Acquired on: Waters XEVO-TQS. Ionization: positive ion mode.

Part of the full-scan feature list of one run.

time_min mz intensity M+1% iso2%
0.08 125.040 2.0e6 - -
0.10 110.759 2.0e6 - -
0.12 69.578 2.3e6 - -
0.13 165.129 1.5e6 - -
0.15 103.650 1.6e6 - -
0.17 152.578 1.9e6 - -
0.17 135.223 1.6e6 - -
0.20 132.725 1.7e6 - -
0.20 205.089 1.5e6 - -
0.22 83.796 2.4e6 - -
0.22 294.802 2.3e6 - -
0.22 60.420 1.8e6 - -
0.22 152.065 1.7e6 - -
0.22 82.900 1.5e6 - -
0.22 96.925 1.3e6 - -
0.22 179.218 1.1e6 - -
0.22 176.656 9.4e5 - -
0.23 95.068 1.7e6 - -
0.23 97.950 1.6e6 - -
0.23 136.119 1.6e6 - -
0.23 195.932 1.5e6 - -
0.23 98.078 1.4e6 - -
0.23 72.012 1.1e6 - -
0.25 181.395 2.7e6 - -
0.25 294.610 1.9e6 - -
0.25 131.957 1.8e6 - -
0.25 176.721 1.4e6 - -
0.25 137.336 1.4e6 - -
0.25 180.499 1.3e6 - -
0.25 177.297 1.3e6 - -
0.27 91.290 2.2e6 - -
0.27 71.884 1.6e6 - -
0.27 72.076 1.4e6 - -
0.27 82.836 1.3e6 - -
0.27 109.798 1.3e6 - -
0.28 104.162 2.0e6 - -
0.28 165.258 1.9e6 - -
0.28 205.345 1.5e6 - -
0.28 109.030 1.5e6 - -
0.28 112.296 1.5e6 - -
0.28 112.168 1.5e6 - -
0.28 141.883 1.3e6 - -
0.28 82.964 1.2e6 - -
0.28 173.775 1.2e6 - -
0.30 98.270 1.7e6 - -
0.30 125.360 1.6e6 - -
0.30 82.772 1.3e6 - -
0.30 158.982 1.2e6 - -
0.30 88.023 1.1e6 - -
0.30 364.980 1.1e6 - -
0.32 111.399 1.9e6 - -
0.32 91.226 1.8e6 - -
0.32 117.419 1.6e6 - -
0.32 70.347 1.6e6 - -
0.32 195.548 1.5e6 - -
0.32 135.991 1.5e6 - -
0.32 178.193 1.4e6 - -
0.32 73.998 1.2e6 - -
0.32 55.552 9.0e5 - -
0.33 158.341 2.0e6 - -
0.33 142.075 1.8e6 - -
0.33 110.631 1.8e6 - -
0.33 97.182 1.6e6 - -
0.33 158.405 1.6e6 - -
0.33 96.989 1.5e6 - -
0.33 140.474 1.4e6 - -
0.33 125.296 1.4e6 - -
0.33 57.538 1.3e6 - -
0.33 158.790 1.2e6 - -
0.33 131.700 1.2e6 - -
0.35 165.193 2.0e6 - -
0.35 197.021 1.5e6 - -
0.35 74.254 1.3e6 - -
0.35 136.568 1.2e6 - -
0.35 203.104 1.2e6 - -
0.37 204.769 1.7e6 - -
0.37 295.186 1.6e6 - -
0.37 142.203 1.2e6 - -
0.37 198.814 1.2e6 - -
0.37 178.129 1.1e6 - -
0.37 173.839 1.1e6 - -
0.38 91.033 9.4e5 - -
0.38 154.435 9.3e5 - -
0.40 157.701 2.5e6 - -
0.40 164.681 1.6e6 - -
0.40 218.665 1.5e6 - -
0.40 155.908 1.4e6 - -
0.40 155.395 1.2e6 - -
0.40 137.272 1.2e6 - -
0.42 132.789 4.4e6 - -
0.42 196.252 2.0e6 - -
0.42 280.459 2.0e6 - -
0.42 94.876 1.8e6 - -
0.42 135.927 1.4e6 - -
0.42 132.085 1.3e6 - -
0.42 87.831 1.3e6 - -
0.42 82.964 1.3e6 - -
0.42 111.976 9.9e5 - -
0.43 136.055 2.0e6 - -
0.43 177.169 2.0e6 - -
0.43 96.797 1.3e6 - -
0.43 148.543 1.3e6 - -
0.43 130.292 1.2e6 - -
0.43 74.318 1.1e6 - -
0.43 179.090 1.1e6 - -
0.43 108.901 1.1e6 - -
0.43 174.287 1.0e6 - -
0.45 104.098 3.1e6 - -
0.45 95.068 2.1e6 - -
0.45 91.097 1.8e6 - -
0.45 205.345 1.6e6 - -
0.45 135.799 1.4e6 - -
0.45 181.972 1.4e6 - -
0.47 119.404 3.3e6 - -
0.47 112.232 2.2e6 - -
0.47 164.873 1.9e6 - -
0.47 110.759 1.8e6 - -
0.47 69.258 1.6e6 - -
0.47 196.316 1.5e6 - -
0.47 132.597 1.3e6 - -
0.47 198.878 1.3e6 - -
0.48 158.277 2.0e6 - -
0.48 130.932 1.8e6 - -
0.48 84.309 1.5e6 - -
0.48 135.735 1.5e6 - -
0.48 161.223 1.5e6 - -
0.48 135.671 1.5e6 - -
0.48 72.268 1.3e6 - -
0.48 124.656 1.1e6 - -
0.48 198.814 9.6e5 - -
0.50 57.282 2.4e6 - -
0.50 137.080 2.0e6 - -
0.50 97.950 1.9e6 - -
0.50 83.668 1.7e6 - -
0.52 57.218 2.9e6 - -
0.52 74.062 1.6e6 - -
0.52 142.844 1.4e6 - -
0.52 108.709 1.4e6 - -
0.52 204.833 1.3e6 - -
0.52 110.118 1.3e6 - -
0.52 199.134 1.2e6 - -
0.52 85.205 1.1e6 - -
0.52 179.026 9.8e5 - -
0.53 133.301 1.7e6 - -
0.55 96.989 2.1e6 - -
0.55 74.126 1.8e6 - -
0.55 171.021 1.8e6 - -
0.55 112.296 1.7e6 - -
0.55 95.260 1.6e6 - -
0.57 88.087 2.1e6 - -
0.57 112.168 1.7e6 - -
0.57 98.334 1.5e6 - -
0.57 69.002 1.4e6 - -
0.58 195.740 2.1e6 - -
0.58 111.911 1.9e6 - -
0.58 103.906 1.8e6 - -
0.58 94.748 1.6e6 - -
0.58 59.459 1.5e6 - -
0.58 164.617 1.4e6 - -
0.58 131.700 1.2e6 - -
0.58 178.706 1.1e6 - -
0.60 177.425 2.3e6 - -
0.60 149.376 1.9e6 - -
0.60 176.656 1.8e6 - -
0.60 137.272 1.7e6 - -
0.60 165.193 1.5e6 - -
0.60 204.897 1.4e6 - -
0.60 195.548 1.3e6 - -
0.60 55.616 1.0e6 - -
0.62 148.543 1.8e6 - -
0.62 88.151 1.5e6 - -
0.62 120.941 1.5e6 - -
0.62 57.538 1.5e6 - -
0.62 159.174 1.5e6 - -
0.62 69.194 1.5e6 - -
0.62 124.976 1.1e6 - -
0.64 136.888 2.3e6 - -
0.64 69.578 2.2e6 - -
0.64 177.297 2.1e6 - -
0.64 104.226 2.0e6 - -
0.64 109.798 1.7e6 - -
0.64 157.637 1.6e6 - -
0.64 103.842 1.6e6 - -
0.64 114.089 1.6e6 - -
0.64 160.967 1.5e6 - -
0.64 161.095 1.5e6 - -
0.64 124.144 1.4e6 - -
0.64 125.168 1.0e6 - -
0.65 97.118 2.1e6 - -
0.65 177.233 2.1e6 - -
0.65 157.957 1.9e6 - -
0.65 72.204 1.6e6 - -
0.65 173.967 1.4e6 - -
0.65 57.282 1.4e6 - -
0.67 132.853 2.5e6 - -
0.67 295.378 1.5e6 - -
0.67 136.183 1.2e6 - -
0.67 158.790 1.1e6 - -
0.69 177.041 2.4e6 - -
0.69 295.058 1.8e6 - -
0.69 97.053 1.7e6 - -
0.70 158.149 2.4e6 - -
0.70 195.868 2.2e6 - -
0.70 164.745 1.7e6 - -
0.70 161.031 1.7e6 - -
0.70 175.440 1.7e6 - -
0.70 72.012 1.6e6 - -
0.70 135.799 1.6e6 - -
0.70 236.915 1.3e6 - -
0.70 82.836 1.2e6 - -
0.70 142.011 9.1e5 - -
0.72 181.395 1.9e6 - -
0.72 176.849 1.7e6 - -
0.72 135.735 1.4e6 - -
0.72 85.013 1.3e6 - -
0.72 165.322 1.2e6 - -
0.72 136.568 1.2e6 - -
0.72 83.732 1.2e6 - -
0.74 161.223 2.6e6 - -
0.74 164.681 1.3e6 - -
0.74 218.601 1.3e6 - -
0.74 236.019 1.3e6 - -
0.74 84.757 1.2e6 - -
0.74 84.885 1.1e6 - -
0.75 132.661 2.8e6 - -
0.75 219.434 1.9e6 - -
0.75 159.174 1.9e6 - -
0.75 204.833 1.7e6 - -
0.75 295.186 1.7e6 - -
0.75 294.930 1.7e6 - -
0.75 83.284 1.4e6 - -
0.75 74.190 1.1e6 - -
0.75 151.809 1.1e6 - -
0.75 135.095 1.0e6 - -
0.75 99.999 1.0e6 - -
0.77 83.220 2.0e6 - -
0.77 109.222 1.7e6 - -
0.77 82.708 1.7e6 - -
0.77 160.903 1.6e6 - -
0.77 160.839 1.6e6 - -
0.77 196.380 1.4e6 - -
0.77 121.005 1.4e6 - -
0.77 174.031 1.1e6 - -
0.77 154.435 1.0e6 - -
0.79 95.004 1.8e6 - -
0.79 174.607 1.3e6 - -
0.79 131.957 1.0e6 - -
0.80 205.025 2.0e6 - -
0.80 96.925 2.0e6 - -
0.80 195.612 1.7e6 - -
0.80 136.119 1.5e6 - -
0.80 94.812 1.5e6 - -
0.80 173.711 1.1e6 - -
0.82 98.014 2.2e6 - -
0.82 112.040 1.9e6 - -
0.82 205.153 1.9e6 - -
0.82 164.937 1.7e6 - -
0.82 91.161 1.4e6 - -
0.82 74.254 1.1e6 - -
0.84 97.886 2.3e6 - -
0.84 219.369 2.2e6 - -
0.84 196.316 2.1e6 - -
0.84 134.774 1.4e6 - -
0.84 200.158 1.3e6 - -
0.84 97.950 1.3e6 - -
0.84 111.783 1.2e6 - -
0.84 129.971 1.1e6 - -
0.85 132.789 2.9e6 - -
0.85 178.193 2.1e6 - -
0.85 56.321 1.8e6 - -
0.85 205.089 1.7e6 - -
0.85 108.837 1.5e6 - -
0.87 158.982 2.5e6 - -
0.87 158.341 2.5e6 - -
0.87 149.312 2.1e6 - -
0.87 173.839 1.2e6 - -
0.89 69.578 3.1e6 - -
0.89 294.866 2.0e6 - -
0.89 280.459 1.8e6 - -
0.89 71.756 1.7e6 - -
0.89 178.962 1.7e6 - -
0.89 136.568 1.4e6 - -
0.89 91.226 1.2e6 - -
0.89 73.741 1.0e6 - -
0.89 87.767 9.8e5 - -
0.90 99.359 2.3e6 - -
0.90 80.786 2.0e6 - -
0.90 103.778 1.1e6 - -
0.90 116.523 1.0e6 - -
0.92 295.314 2.6e6 - -
0.92 103.970 1.9e6 - -
0.92 87.895 1.8e6 - -
0.92 91.097 1.6e6 - -
0.92 82.900 1.6e6 - -
0.92 84.885 1.3e6 - -
0.92 294.674 1.3e6 - -
0.94 196.252 2.1e6 - -
0.94 148.607 2.0e6 - -
0.94 294.994 1.7e6 - -
0.94 83.604 1.6e6 - -
0.94 97.694 1.5e6 - -
0.94 85.077 1.5e6 - -
0.94 111.976 1.3e6 - -
0.94 81.171 1.2e6 - -
0.95 174.031 1.7e6 - -
0.95 219.498 1.7e6 - -
0.95 133.173 1.7e6 - -
0.95 195.612 1.5e6 - -
0.97 157.957 2.3e6 - -
0.97 177.297 2.0e6 - -
0.97 71.820 1.6e6 - -
0.97 83.156 1.5e6 - -
0.97 60.420 1.3e6 - -
0.97 82.644 1.3e6 - -
0.99 72.012 2.9e6 - -
0.99 195.804 2.6e6 - -
0.99 56.513 1.9e6 - -
0.99 157.701 1.8e6 - -
0.99 132.597 1.8e6 - -
0.99 68.874 1.7e6 - -
0.99 131.700 1.4e6 - -
0.99 94.940 1.4e6 - -
0.99 139.065 1.4e6 - -
0.99 104.867 1.4e6 - -
0.99 173.967 1.1e6 - -
1.00 97.310 2.2e6 - -
1.00 148.543 1.5e6 - -
1.00 152.257 1.4e6 - -
1.02 154.499 2.6e6 - -
1.02 155.331 2.6e6 - -
1.02 218.665 2.4e6 - -
1.02 174.799 2.2e6 - -
1.02 98.270 2.0e6 - -
1.02 83.796 1.9e6 - -
1.02 196.316 1.6e6 - -
1.02 220.138 1.5e6 - -
1.02 110.054 1.3e6 - -
1.02 136.632 1.3e6 - -
1.02 85.910 1.1e6 - -
1.02 236.531 8.9e5 - -
1.04 132.725 3.0e6 - -
1.04 139.449 2.3e6 - -
1.04 205.217 2.0e6 - -
1.04 104.098 1.9e6 - -
1.04 84.245 1.8e6 - -
1.04 69.066 1.7e6 - -
1.04 176.785 1.7e6 - -
1.04 131.957 1.7e6 - -
1.04 71.628 1.4e6 - -
1.04 161.159 1.4e6 - -
1.04 112.104 1.2e6 - -
1.04 72.268 1.2e6 - -
1.04 135.927 1.2e6 - -
1.04 174.351 1.1e6 - -
1.05 177.169 1.9e6 - -
1.05 121.070 1.6e6 - -
1.05 154.115 1.5e6 - -
1.05 133.365 1.5e6 - -
1.05 112.296 1.1e6 - -
1.07 148.671 2.6e6 - -
1.07 295.122 1.8e6 - -
1.07 219.434 1.6e6 - -
1.07 137.400 1.6e6 - -
1.07 132.085 1.4e6 - -
1.07 83.284 1.3e6 - -
1.09 131.829 2.2e6 - -
1.09 236.083 1.1e6 - -
1.09 134.838 9.9e5 - -
1.10 176.913 2.3e6 - -
1.10 132.021 1.9e6 - -
1.10 96.925 1.4e6 - -
1.12 164.937 2.1e6 - -
1.12 158.854 1.9e6 - -
1.12 164.809 1.8e6 - -
1.12 112.040 1.6e6 - -
1.12 131.893 1.5e6 - -
1.12 177.873 1.4e6 - -
1.12 60.996 1.3e6 - -
1.14 84.117 2.7e6 - -
1.14 98.142 2.2e6 - -
1.14 71.884 1.4e6 - -
1.14 131.636 1.3e6 - -
1.14 145.085 1.2e6 - -
1.15 158.918 2.3e6 - -
1.15 158.021 2.2e6 - -
1.15 57.282 1.6e6 - -
1.15 165.258 1.5e6 - -
1.15 151.745 1.3e6 - -
1.15 111.847 1.1e6 - -
1.17 164.681 2.0e6 - -
1.17 294.930 1.4e6 - -
1.17 365.044 1.3e6 - -
1.17 116.523 1.1e6 - -
1.19 137.208 2.9e6 - -
1.19 95.132 2.0e6 - -
1.19 204.961 1.5e6 - -
1.19 280.459 1.5e6 - -
1.19 111.463 1.3e6 - -
1.20 161.223 2.1e6 - -
1.20 96.861 2.1e6 - -
